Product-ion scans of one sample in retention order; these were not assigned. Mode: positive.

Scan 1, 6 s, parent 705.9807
[602.0205,19%]
[622.0234,6%]
[644.0139,100%]
[645.0154,11%]
[685.9680,5%]
[705.9830,32%]

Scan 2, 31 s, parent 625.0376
[477.9896,4%]
[540.0067,12%]
[622.0289,100%]
[623.0317,19%]

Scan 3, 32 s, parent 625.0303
[477.9891,4%]
[540.0060,12%]
[622.0284,100%]
[623.0317,19%]

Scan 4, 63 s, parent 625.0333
[477.9898,4%]
[540.0058,12%]
[622.0286,100%]
[623.0320,19%]

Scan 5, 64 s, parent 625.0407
[477.9886,4%]
[540.0057,10%]
[622.0289,100%]
[623.0317,18%]

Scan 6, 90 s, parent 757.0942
[136.0729,22%]
[140.0640,5%]
[644.0106,100%]
[645.0193,10%]

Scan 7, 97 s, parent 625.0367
[477.9897,4%]
[540.0057,11%]
[622.0289,100%]
[623.0317,18%]

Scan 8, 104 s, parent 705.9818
[602.0279,17%]
[622.0234,6%]
[644.0105,100%]
[645.0150,10%]
[705.9833,35%]

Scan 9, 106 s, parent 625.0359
[477.9890,5%]
[540.0056,12%]
[622.0287,100%]
[623.0314,18%]

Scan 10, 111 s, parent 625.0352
[477.9898,4%]
[540.0063,12%]
[622.0289,100%]
[623.0323,19%]

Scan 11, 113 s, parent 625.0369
[477.9900,4%]
[540.0049,10%]
[622.0284,100%]
[623.0310,19%]

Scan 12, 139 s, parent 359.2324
[202.1037,9%]
[209.1642,7%]
[237.1430,22%]
[246.1477,100%]
[249.1559,12%]
[265.1222,33%]
[266.1257,5%]
[283.1332,21%]
[301.1431,9%]
[311.1308,5%]

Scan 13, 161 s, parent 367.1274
[145.0175,24%]
[163.0270,14%]
[189.0425,41%]
[207.0526,24%]
[233.0684,71%]
[234.0748,8%]
[251.0794,26%]
[277.0955,78%]
[321.1218,100%]
[322.1230,11%]

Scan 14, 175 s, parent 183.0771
[97.9685,12%]
[100.9910,73%]
[117.0373,18%]
[119.0003,27%]
[139.0506,28%]
[142.9994,21%]
[145.0159,100%]
[161.0632,18%]
[163.0274,47%]
[181.0375,14%]

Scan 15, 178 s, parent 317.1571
[149.0570,2%]
[214.9190,2%]
[317.1573,100%]

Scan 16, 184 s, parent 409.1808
[145.0160,4%]
[189.0396,6%]
[233.0685,11%]
[251.0830,4%]
[259.0866,4%]
[277.0952,7%]
[321.1214,4%]
[365.1508,4%]
[407.1872,9%]
[409.1824,100%]

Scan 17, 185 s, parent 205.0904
[100.9904,57%]
[117.0378,14%]
[119.0001,15%]
[126.0434,11%]
[139.0507,35%]
[145.0164,100%]
[161.0638,39%]
[163.0273,58%]
[183.0776,11%]
[189.0427,63%]

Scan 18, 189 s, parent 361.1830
[115.0863,1%]
[188.9194,2%]
[215.1396,2%]
[361.1826,100%]

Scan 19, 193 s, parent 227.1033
[100.9909,49%]
[126.0433,13%]
[139.0508,35%]
[145.0169,100%]
[161.0643,41%]
[163.0276,53%]
[183.0777,26%]
[189.0434,91%]
[205.0894,17%]
[207.0542,29%]

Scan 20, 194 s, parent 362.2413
[362.2408,100%]

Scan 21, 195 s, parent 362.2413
[362.2411,100%]

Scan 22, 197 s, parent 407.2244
[405.2095,100%]
[407.2239,89%]

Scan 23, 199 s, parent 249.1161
[100.9903,40%]
[139.0511,28%]
[145.0163,96%]
[161.0643,48%]
[163.0268,49%]
[189.0429,100%]
[205.0895,26%]
[207.0534,39%]
[227.1028,30%]
[233.0687,78%]

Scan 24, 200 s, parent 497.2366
[437.2351,17%]
[495.2401,100%]
[497.2383,15%]

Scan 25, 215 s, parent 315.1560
[145.0166,44%]
[161.0639,25%]
[189.0429,62%]
[196.0852,25%]
[207.0536,32%]
[233.0691,83%]
[251.0798,24%]
[277.0959,44%]
[293.1427,39%]
[315.1561,100%]

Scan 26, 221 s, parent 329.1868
[80.0516,12%]
[89.0588,100%]
[133.0871,81%]
[177.1113,52%]

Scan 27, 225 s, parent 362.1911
[89.0594,14%]
[133.0841,12%]
[177.1098,14%]
[189.0423,12%]
[196.0838,8%]
[207.0517,12%]
[233.0680,10%]
[359.6830,28%]
[360.1857,11%]
[362.1898,100%]

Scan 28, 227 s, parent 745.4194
[133.0847,1%]
[745.4198,100%]

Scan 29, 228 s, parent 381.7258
[89.0593,78%]
[133.0848,80%]
[174.0719,33%]
[177.1109,36%]
[189.0432,68%]
[218.0981,49%]
[233.0699,100%]
[251.0815,34%]
[277.0966,48%]
[359.1825,36%]

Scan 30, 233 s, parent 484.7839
[89.0604,100%]
[133.0834,65%]
[233.0688,96%]
[261.1300,47%]
[277.0958,91%]
[393.2085,54%]
[405.2124,58%]
[436.2128,71%]
[437.2310,64%]
[481.2583,64%]

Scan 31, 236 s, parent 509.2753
[89.0592,3%]
[133.0843,4%]
[305.1568,2%]
[393.2094,3%]
[437.2338,4%]
[481.2626,4%]
[506.2652,15%]
[506.7685,8%]
[507.2693,4%]
[509.2742,100%]

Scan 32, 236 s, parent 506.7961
[89.0589,98%]
[155.0657,42%]
[233.0724,60%]
[349.1849,76%]
[361.1782,44%]
[437.2357,100%]
[450.2420,83%]
[458.7281,55%]
[481.2599,67%]
[484.2502,68%]

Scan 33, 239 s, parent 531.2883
[89.0599,5%]
[133.0848,2%]
[393.2108,2%]
[437.2340,4%]
[481.2595,3%]
[525.2889,3%]
[528.2785,14%]
[528.7839,9%]
[529.2832,4%]
[531.2867,100%]

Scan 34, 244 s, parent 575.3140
[89.0595,2%]
[133.0847,2%]
[393.2090,2%]
[437.2349,2%]
[481.2611,2%]
[525.2885,2%]
[572.3060,11%]
[572.8074,7%]
[573.3081,3%]
[575.3134,100%]

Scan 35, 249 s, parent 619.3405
[393.9701,14%]
[413.9781,8%]
[415.9712,9%]
[455.9861,12%]
[475.9931,14%]
[477.9883,22%]
[540.0058,59%]
[558.0166,19%]
[616.3320,11%]
[619.3397,100%]

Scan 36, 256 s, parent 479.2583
[89.0597,15%]
[133.0845,16%]
[189.0426,9%]
[233.0684,18%]
[277.0949,11%]
[405.2082,11%]
[437.2318,13%]
[449.2317,11%]
[477.2523,61%]
[479.2578,100%]

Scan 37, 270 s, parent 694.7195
[89.0601,17%]
[133.0848,40%]
[177.1118,15%]
[409.1946,16%]
[425.1613,43%]
[431.1767,100%]
[432.1826,21%]
[569.3166,12%]
[692.7086,13%]
[694.7162,36%]

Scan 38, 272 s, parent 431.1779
[124.9369,13%]
[185.1144,4%]
[287.0624,12%]
[288.0659,1%]
[425.1623,1%]
[429.1549,1%]
[431.1775,100%]

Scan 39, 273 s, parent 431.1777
[124.9364,17%]
[185.1141,4%]
[287.0628,15%]
[288.0614,1%]
[425.1599,1%]
[431.1774,100%]

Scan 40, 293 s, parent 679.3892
[160.0784,10%]
[199.1327,11%]
[200.1367,4%]
[679.3882,100%]

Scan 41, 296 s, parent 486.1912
[149.0222,48%]
[265.0779,100%]
[352.0139,57%]

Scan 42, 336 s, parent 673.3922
[137.1314,16%]
[154.1568,12%]
[284.1655,22%]
[448.2239,20%]
[449.2127,15%]
[508.3524,16%]
[584.3502,15%]
[602.3607,31%]
[603.3655,13%]
[673.3942,100%]

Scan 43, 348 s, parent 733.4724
[323.2588,15%]
[730.3833,5%]
[730.4440,8%]
[731.4515,9%]
[733.4702,100%]

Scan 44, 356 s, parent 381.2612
[149.0235,7%]
[171.0627,51%]
[172.0667,3%]
[173.0788,15%]
[381.2618,100%]

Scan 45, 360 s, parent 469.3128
[129.0529,2%]
[171.0613,9%]
[173.0800,4%]
[215.0877,7%]
[259.1153,32%]
[260.1171,4%]
[321.2376,2%]
[365.2730,2%]
[467.2951,2%]
[469.3134,100%]

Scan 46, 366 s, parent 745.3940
[437.1948,1%]
[745.3941,100%]

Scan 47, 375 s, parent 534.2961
[137.1311,100%]
[148.0394,27%]
[149.0231,82%]
[154.1577,28%]
[166.0490,35%]
[284.1633,35%]
[302.1741,39%]
[448.2226,56%]
[449.2193,28%]
[466.2331,16%]

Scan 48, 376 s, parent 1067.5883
[301.1968,5%]
[302.1783,12%]
[448.2219,5%]
[466.2415,8%]
[602.3593,18%]
[603.3666,8%]
[748.4077,7%]
[766.4219,8%]
[902.5393,8%]
[1067.5886,100%]

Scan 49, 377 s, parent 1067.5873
[302.1739,11%]
[448.2273,13%]
[449.2304,8%]
[466.2372,13%]
[602.3615,20%]
[603.3710,9%]
[748.4088,9%]
[902.5369,9%]
[903.5428,7%]
[1067.5857,100%]

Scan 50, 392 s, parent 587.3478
[89.0609,19%]
[133.0883,10%]
[277.1009,12%]
[307.2623,40%]
[475.9928,9%]
[558.0183,13%]
[569.3238,14%]
[585.3450,26%]
[585.6755,21%]
[587.3444,100%]

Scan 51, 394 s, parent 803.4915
[89.0591,3%]
[133.0851,7%]
[177.1112,4%]
[307.2626,24%]
[308.2657,6%]
[737.4550,1%]
[800.4774,5%]
[800.9792,5%]
[801.4813,3%]
[803.4865,100%]

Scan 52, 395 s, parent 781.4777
[89.0594,5%]
[133.0850,6%]
[177.1116,3%]
[307.2627,24%]
[308.2660,7%]
[715.4308,2%]
[778.4650,7%]
[778.9647,6%]
[779.4675,3%]
[781.4719,100%]

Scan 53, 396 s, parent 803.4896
[89.0598,4%]
[133.0849,9%]
[177.1111,4%]
[307.2627,23%]
[308.2666,6%]
[737.4450,3%]
[800.4781,6%]
[800.9773,5%]
[801.4760,3%]
[803.4869,100%]

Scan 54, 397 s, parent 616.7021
[307.2621,20%]
[331.9553,14%]
[393.9724,14%]
[415.9719,15%]
[455.9850,22%]
[475.9956,17%]
[477.9895,36%]
[540.0059,92%]
[558.0159,30%]
[616.6981,100%]

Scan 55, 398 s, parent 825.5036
[89.0601,6%]
[133.0847,5%]
[177.1099,4%]
[307.2616,22%]
[308.2675,6%]
[605.3083,2%]
[822.4874,6%]
[822.9908,7%]
[823.4913,4%]
[825.5018,100%]

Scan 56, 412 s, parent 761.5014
[307.2639,1%]
[761.5016,100%]

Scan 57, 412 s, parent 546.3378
[89.0608,4%]
[133.0848,4%]
[133.1051,2%]
[284.6959,2%]
[307.2629,16%]
[308.2633,2%]
[542.3752,3%]
[543.3754,48%]
[544.3779,10%]
[546.3372,100%]

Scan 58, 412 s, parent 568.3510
[81.0703,3%]
[133.0862,6%]
[140.0655,3%]
[307.2620,15%]
[308.2662,5%]
[309.2711,5%]
[453.3193,3%]
[502.8143,2%]
[565.3389,4%]
[568.3498,100%]

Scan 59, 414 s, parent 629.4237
[89.0614,1%]
[133.0837,1%]
[177.1128,1%]
[227.2001,15%]
[228.2043,4%]
[626.3718,1%]
[626.8748,1%]
[627.3732,1%]
[629.4216,100%]

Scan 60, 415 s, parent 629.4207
[89.0588,1%]
[133.0847,1%]
[144.0777,1%]
[227.1995,18%]
[228.2032,3%]
[629.4208,100%]

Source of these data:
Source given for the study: Marine Sediment
Acquired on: impact
This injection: extract: 50% methanol; material: marine reef sediment; method: C18 RP-UHPLC, positive mode, Bruker maXis Impact
Title: SEED Sediment Samples Dec 2018
